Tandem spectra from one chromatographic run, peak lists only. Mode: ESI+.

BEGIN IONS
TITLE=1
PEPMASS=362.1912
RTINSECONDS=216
362.190 100
89.061 81
124.076 70
133.087 49
129.101 47
148.075 32
217.111 31
120.077 30
170.053 29
187.097 28
END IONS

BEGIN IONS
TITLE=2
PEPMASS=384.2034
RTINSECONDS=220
384.201 100
175.120 29
89.060 24
121.065 23
262.149 20
133.084 20
END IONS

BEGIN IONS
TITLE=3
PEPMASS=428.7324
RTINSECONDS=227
428.730 100
89.059 50
177.112 35
120.078 31
426.215 30
86.097 28
133.086 27
116.067 19
426.722 18
72.084 17
259.081 15
114.065 14
144.073 14
252.143 14
382.179 13
END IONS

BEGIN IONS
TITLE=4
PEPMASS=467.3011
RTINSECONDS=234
344.173 100
345.173 24
133.085 20
285.159 19
343.162 17
177.111 12
156.077 10
89.059 9
129.103 8
110.072 8
103.038 4
86.096 4
157.131 4
102.067 4
271.146 3
101.072 3
175.096 3
END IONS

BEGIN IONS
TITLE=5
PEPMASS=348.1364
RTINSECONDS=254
223.052 100
180.047 41
177.047 32
152.052 25
166.085 24
198.057 24
124.076 14
205.040 12
163.033 10
178.047 9
150.036 9
225.050 8
148.075 8
254.202 8
224.056 8
161.070 7
181.044 6
229.129 5
END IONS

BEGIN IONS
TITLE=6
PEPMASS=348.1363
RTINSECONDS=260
223.053 100
180.048 47
166.085 36
177.044 23
205.045 18
124.076 15
198.060 14
152.049 13
150.039 8
224.055 8
153.054 7
181.049 6
229.134 6
136.074 5
END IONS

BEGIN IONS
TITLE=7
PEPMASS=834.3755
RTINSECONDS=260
180.101 100
530.197 15
181.105 11
305.185 11
531.196 5
301.153 5
302.157 4
END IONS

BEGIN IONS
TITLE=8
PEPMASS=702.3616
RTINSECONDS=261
577.277 100
702.361 56
578.282 52
452.193 31
454.207 23
579.280 15
534.274 15
453.195 14
381.145 6
455.212 5
411.200 5
129.102 4
535.276 4
412.195 4
287.113 3
343.170 3
END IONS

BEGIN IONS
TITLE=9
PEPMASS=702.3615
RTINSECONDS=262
577.277 100
578.281 51
702.361 43
452.193 39
454.209 23
579.289 18
534.271 13
453.197 13
455.211 10
412.198 5
381.142 5
535.268 4
580.295 4
411.195 4
410.176 3
END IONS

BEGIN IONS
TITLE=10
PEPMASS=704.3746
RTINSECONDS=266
579.292 100
704.377 73
580.297 52
577.277 37
536.287 25
578.282 21
581.299 20
702.358 17
455.215 15
454.208 13
452.193 13
537.289 9
453.199 7
411.201 6
534.272 6
381.148 5
412.198 5
343.168 5
END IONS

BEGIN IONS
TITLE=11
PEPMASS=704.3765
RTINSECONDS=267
579.293 100
704.376 80
580.296 56
536.286 23
581.301 14
455.216 11
577.278 9
537.288 9
414.213 8
454.208 8
383.159 5
287.113 4
382.152 4
412.192 4
289.129 4
452.195 4
578.281 4
411.201 4
END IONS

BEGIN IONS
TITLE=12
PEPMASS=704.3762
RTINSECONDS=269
579.294 100
704.376 79
580.295 55
581.303 28
536.289 25
414.213 21
289.129 18
383.162 16
455.216 14
537.287 11
508.245 7
454.210 6
538.294 6
593.335 5
456.217 5
582.309 5
343.164 5
382.153 5
END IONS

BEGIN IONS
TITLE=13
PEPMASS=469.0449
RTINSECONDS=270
369.110 100
370.115 31
449.035 21
451.032 17
450.037 7
371.115 7
452.039 7
352.105 5
433.030 4
226.061 3
END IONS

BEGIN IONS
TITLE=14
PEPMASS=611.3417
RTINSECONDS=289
168.100 100
301.155 84
293.184 76
275.176 42
166.086 29
302.158 24
291.170 19
150.091 19
148.072 15
294.188 12
167.088 12
273.161 10
360.171 8
169.104 7
424.217 6
129.100 6
136.075 6
233.166 6
END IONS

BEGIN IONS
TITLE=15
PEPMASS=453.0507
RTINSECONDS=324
353.114 100
354.118 36
435.036 12
433.039 7
210.066 7
325.253 6
355.119 5
339.094 5
307.242 5
211.074 4
227.173 3
171.115 3
225.166 3
157.104 3
187.142 3
END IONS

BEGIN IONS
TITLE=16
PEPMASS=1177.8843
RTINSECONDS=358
357.279 100
358.282 26
375.289 17
785.592 12
786.596 6
339.268 6
376.292 5
359.285 3
END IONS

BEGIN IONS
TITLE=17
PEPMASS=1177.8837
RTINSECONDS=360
357.279 100
358.282 25
375.289 17
785.592 13
786.596 7
339.269 6
376.293 4
359.285 4
END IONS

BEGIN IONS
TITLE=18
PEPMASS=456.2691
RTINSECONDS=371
456.269 100
393.210 20
133.085 14
349.181 13
147.079 12
89.061 11
453.258 10
437.235 9
451.228 9
305.158 8
407.201 7
453.764 6
377.193 5
177.113 5
261.128 4
117.070 4
191.110 3
421.220 3
END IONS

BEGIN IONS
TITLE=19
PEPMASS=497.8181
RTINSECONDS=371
133.085 100
437.237 50
89.060 41
481.259 38
147.079 35
177.111 35
349.183 34
393.205 30
305.158 26
144.077 24
495.257 22
451.231 21
221.135 19
166.089 14
87.045 13
421.227 12
482.271 11
259.206 11
END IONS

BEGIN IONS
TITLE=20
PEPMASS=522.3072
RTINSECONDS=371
522.309 100
133.085 10
437.237 8
177.111 7
89.060 7
481.263 7
349.185 6
393.213 5
305.155 4
147.079 4
495.252 4
519.797 3
519.304 3
451.231 3
482.271 3
166.090 2
144.078 2
173.093 2
END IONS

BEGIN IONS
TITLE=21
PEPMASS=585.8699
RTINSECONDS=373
133.085 100
177.111 90
89.059 74
569.313 57
144.077 55
525.289 53
147.080 45
437.232 44
481.260 41
166.089 34
221.136 28
259.203 24
544.326 21
188.104 21
583.312 21
191.107 17
102.068 17
155.103 16
END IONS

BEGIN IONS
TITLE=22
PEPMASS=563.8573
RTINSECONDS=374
133.087 100
89.061 81
525.292 80
177.111 71
481.262 54
539.284 47
144.076 36
147.080 36
349.179 34
294.203 32
259.205 29
562.347 26
87.044 22
316.187 22
393.208 21
309.192 21
124.081 20
437.234 19
END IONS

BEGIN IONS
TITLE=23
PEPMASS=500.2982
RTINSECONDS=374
500.295 100
133.087 10
437.230 9
481.259 8
393.210 8
147.077 7
177.112 7
316.184 6
145.103 4
349.175 4
89.060 4
199.127 4
457.223 4
495.248 4
243.115 4
313.275 4
191.106 4
496.263 4
END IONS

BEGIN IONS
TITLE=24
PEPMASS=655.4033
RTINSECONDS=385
655.404 100
END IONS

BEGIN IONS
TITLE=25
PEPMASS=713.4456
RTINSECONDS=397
713.445 100
133.085 1
END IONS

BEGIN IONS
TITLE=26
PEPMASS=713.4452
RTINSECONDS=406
713.446 100
713.348 2
END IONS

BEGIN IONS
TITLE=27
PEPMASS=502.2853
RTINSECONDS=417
433.263 100
451.273 92
415.253 69
397.239 28
452.274 26
434.268 22
416.252 20
453.275 10
398.246 8
128.954 8
109.099 6
415.212 6
351.133 5
END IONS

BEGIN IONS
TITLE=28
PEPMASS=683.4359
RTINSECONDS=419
683.433 100
683.308 4
END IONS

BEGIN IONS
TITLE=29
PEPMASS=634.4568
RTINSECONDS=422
339.221 100
357.232 97
375.239 30
321.211 17
345.238 9
291.231 9
631.344 7
557.453 6
632.456 5
133.085 5
358.238 5
331.224 5
332.096 5
591.445 5
353.200 5
161.131 4
147.116 4
209.110 4
END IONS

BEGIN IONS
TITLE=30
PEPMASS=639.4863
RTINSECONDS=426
357.231 100
339.221 91
375.242 40
639.488 32
321.210 17
340.226 17
358.231 15
376.245 10
345.237 5
359.246 4
END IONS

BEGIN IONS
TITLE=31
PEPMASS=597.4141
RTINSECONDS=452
357.278 100
358.282 23
339.268 11
159.118 9
275.199 7
261.182 7
359.284 7
215.179 6
321.258 5
221.155 5
243.207 4
247.166 4
229.189 4
249.182 4
167.104 4
263.201 4
205.122 3
149.130 3
END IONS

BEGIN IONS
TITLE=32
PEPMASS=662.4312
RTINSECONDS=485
454.294 100
660.423 77
455.296 25
662.433 10
436.281 6
456.298 3
END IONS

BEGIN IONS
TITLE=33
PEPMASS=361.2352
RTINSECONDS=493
361.234 100
360.363 36
361.367 12
END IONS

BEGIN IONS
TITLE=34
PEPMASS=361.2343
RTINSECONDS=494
361.235 100
249.116 3
END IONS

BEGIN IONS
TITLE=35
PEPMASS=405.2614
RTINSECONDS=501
405.261 100
339.220 10
357.227 5
END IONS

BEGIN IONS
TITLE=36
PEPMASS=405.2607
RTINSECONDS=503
405.260 100
321.214 11
339.223 7
403.249 4
293.127 3
184.887 3
END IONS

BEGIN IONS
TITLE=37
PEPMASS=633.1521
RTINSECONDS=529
633.151 100
357.067 22
223.065 14
356.069 8
355.075 8
301.057 7
285.017 6
299.060 6
300.067 6
373.096 5
287.003 5
361.030 5
360.028 4
267.001 4
149.046 3
END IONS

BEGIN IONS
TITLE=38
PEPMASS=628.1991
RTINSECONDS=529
355.070 100
356.071 46
223.063 38
299.062 37
625.394 31
225.043 26
285.010 25
357.065 22
281.052 20
359.027 20
371.100 19
266.998 14
626.398 12
73.046 12
282.051 10
341.017 9
372.101 9
429.090 9
END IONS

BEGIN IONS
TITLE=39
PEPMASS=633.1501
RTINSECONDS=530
633.151 100
357.067 12
356.071 12
223.061 11
355.069 9
358.066 7
225.060 6
285.009 6
301.062 5
287.004 5
373.095 4
343.018 4
227.040 3
242.848 3
303.063 3
300.065 3
371.101 3
299.062 3
END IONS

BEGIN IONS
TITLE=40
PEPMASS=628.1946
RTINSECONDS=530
355.071 100
223.064 35
625.392 35
285.007 32
356.069 27
225.042 23
299.060 23
357.067 21
281.050 18
359.029 17
371.099 16
626.395 16
300.065 14
267.002 11
341.016 10
207.035 8
372.100 7
286.007 6
END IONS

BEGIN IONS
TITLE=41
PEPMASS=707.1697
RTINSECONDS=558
707.169 100
357.070 12
356.072 6
223.062 5
301.065 5
355.068 5
358.066 4
225.053 4
361.026 3
242.848 3
224.061 3
300.060 3
299.064 3
431.087 3
285.010 2
373.097 2
281.046 2
359.031 2
END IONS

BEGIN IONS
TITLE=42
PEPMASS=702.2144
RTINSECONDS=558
355.069 100
356.070 40
299.061 28
223.062 24
371.103 22
359.026 20
285.007 19
281.048 18
341.016 15
360.028 15
149.043 13
357.067 12
225.046 11
429.090 10
224.065 10
663.458 9
373.090 9
297.081 9
END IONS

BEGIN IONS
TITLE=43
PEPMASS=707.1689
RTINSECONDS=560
707.169 100
355.072 5
357.064 5
356.069 5
360.025 4
285.012 4
358.071 4
233.185 4
82.943 4
223.061 3
375.085 3
END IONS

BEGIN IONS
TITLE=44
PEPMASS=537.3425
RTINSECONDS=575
537.341 100
282.280 31
499.273 24
281.293 9
283.281 6
282.243 6
184.889 5
311.296 5
500.275 4
299.309 3
END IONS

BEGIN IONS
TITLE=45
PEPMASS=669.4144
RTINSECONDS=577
669.416 100
216.922 6
184.883 5
342.771 5
END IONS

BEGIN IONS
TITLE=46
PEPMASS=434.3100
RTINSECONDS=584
434.310 100
181.015 3
184.888 2
END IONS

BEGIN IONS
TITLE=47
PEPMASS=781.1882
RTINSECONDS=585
781.190 100
356.072 8
355.071 7
299.061 4
357.067 4
225.062 4
372.102 4
359.021 4
281.053 4
373.092 3
80.949 3
END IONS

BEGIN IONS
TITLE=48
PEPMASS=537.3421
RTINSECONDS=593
537.340 100
282.279 38
184.889 8
283.284 6
535.323 5
299.308 4
281.300 4
499.279 4
END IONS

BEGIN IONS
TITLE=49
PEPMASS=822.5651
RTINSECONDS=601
822.567 100
216.924 7
554.375 6
END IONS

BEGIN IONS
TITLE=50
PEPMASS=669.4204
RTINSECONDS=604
669.419 100
184.887 4
206.889 3
END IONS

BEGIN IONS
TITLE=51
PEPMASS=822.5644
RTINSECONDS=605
822.563 100
216.922 8
226.951 7
525.352 6
467.311 5
342.773 4
583.387 4
END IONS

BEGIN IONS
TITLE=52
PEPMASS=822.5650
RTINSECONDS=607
822.567 100
438.783 5
157.105 5
216.923 5
198.866 4
END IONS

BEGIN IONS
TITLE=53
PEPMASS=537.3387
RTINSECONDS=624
537.340 100
282.280 10
281.294 3
299.307 3
283.287 3
138.907 2
361.236 2
216.920 2
END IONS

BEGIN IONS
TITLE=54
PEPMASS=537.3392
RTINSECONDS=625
537.341 100
282.277 13
299.306 4
281.296 4
283.282 3
90.978 3
216.927 2
535.322 2
80.948 2
198.862 2
184.892 2
END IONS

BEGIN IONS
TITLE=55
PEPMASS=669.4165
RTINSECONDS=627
669.419 100
667.786 24
667.453 23
158.963 3
80.950 2
END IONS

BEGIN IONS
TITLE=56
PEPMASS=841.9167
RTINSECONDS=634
841.913 100
216.922 6
621.413 4
420.885 4
226.952 4
END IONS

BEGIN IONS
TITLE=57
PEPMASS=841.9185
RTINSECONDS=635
841.912 100
216.923 7
226.953 6
822.563 4
END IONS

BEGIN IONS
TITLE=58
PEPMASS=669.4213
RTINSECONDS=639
669.418 100
226.952 4
158.963 4
184.888 3
667.513 3
242.842 3
END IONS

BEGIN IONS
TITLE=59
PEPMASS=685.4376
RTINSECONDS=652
685.437 100
216.923 1
END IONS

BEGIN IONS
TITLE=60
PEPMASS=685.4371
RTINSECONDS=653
685.437 100
END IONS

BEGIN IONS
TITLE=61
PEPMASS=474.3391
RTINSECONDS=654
474.341 100
208.041 18
209.049 7
471.331 4
184.888 3
END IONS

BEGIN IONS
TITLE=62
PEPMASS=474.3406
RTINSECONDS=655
474.341 100
208.041 12
209.049 6
471.325 2
158.964 2
472.336 1
210.057 1
132.985 1
END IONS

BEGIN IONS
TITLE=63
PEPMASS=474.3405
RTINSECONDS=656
474.340 100
208.043 14
209.050 6
471.328 2
210.055 1
472.342 1
211.061 1
END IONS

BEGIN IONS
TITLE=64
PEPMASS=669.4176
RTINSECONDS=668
669.419 100
226.952 8
216.921 3
362.927 3
158.962 2
END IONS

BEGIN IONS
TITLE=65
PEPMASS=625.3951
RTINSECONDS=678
622.029 100
625.392 54
623.032 27
540.008 13
541.009 4
455.987 4
477.986 4
559.517 3
623.521 3
393.973 3
END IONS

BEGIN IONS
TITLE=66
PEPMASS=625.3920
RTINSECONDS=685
622.029 100
625.394 73
623.033 29
540.007 15
558.015 6
477.991 4
455.990 4
415.973 3
393.972 3
END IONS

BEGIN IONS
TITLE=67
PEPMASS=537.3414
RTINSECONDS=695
537.341 100
282.279 27
283.282 6
299.303 4
281.296 3
324.167 1
END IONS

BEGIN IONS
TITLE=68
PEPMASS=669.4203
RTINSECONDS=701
669.419 100
666.203 11
666.454 10
226.950 9
665.953 6
158.962 4
666.707 3
227.951 2
666.974 2
90.978 2
END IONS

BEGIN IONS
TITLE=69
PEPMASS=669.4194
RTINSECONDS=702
669.420 100
666.457 12
666.207 10
665.960 7
226.950 6
158.963 5
666.711 3
667.213 3
90.978 2
91.056 2
END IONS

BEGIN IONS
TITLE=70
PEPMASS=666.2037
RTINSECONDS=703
666.207 100
226.950 99
158.965 43
496.333 17
END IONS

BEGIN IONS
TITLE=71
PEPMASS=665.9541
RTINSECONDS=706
665.953 100
226.951 72
158.964 40
233.188 34
END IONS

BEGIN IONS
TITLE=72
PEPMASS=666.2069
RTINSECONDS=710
666.203 100
226.952 44
158.962 22
90.977 14
END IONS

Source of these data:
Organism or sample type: Homo sapiens
Acquired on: maXis
Study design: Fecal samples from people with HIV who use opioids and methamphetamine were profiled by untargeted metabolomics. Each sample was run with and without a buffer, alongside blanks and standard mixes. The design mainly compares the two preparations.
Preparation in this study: Feces extracted in 50% MeOH with sulfamethazine, diluted 10x, C18 reversed-phase UHPLC on a Bruker maXis Impact QTOF.
Extract: 50% methanol
Method: C18 RP-UHPLC, Bruker maXis Impact
Clinical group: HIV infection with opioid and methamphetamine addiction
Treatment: with buffer
Material: feces
Project: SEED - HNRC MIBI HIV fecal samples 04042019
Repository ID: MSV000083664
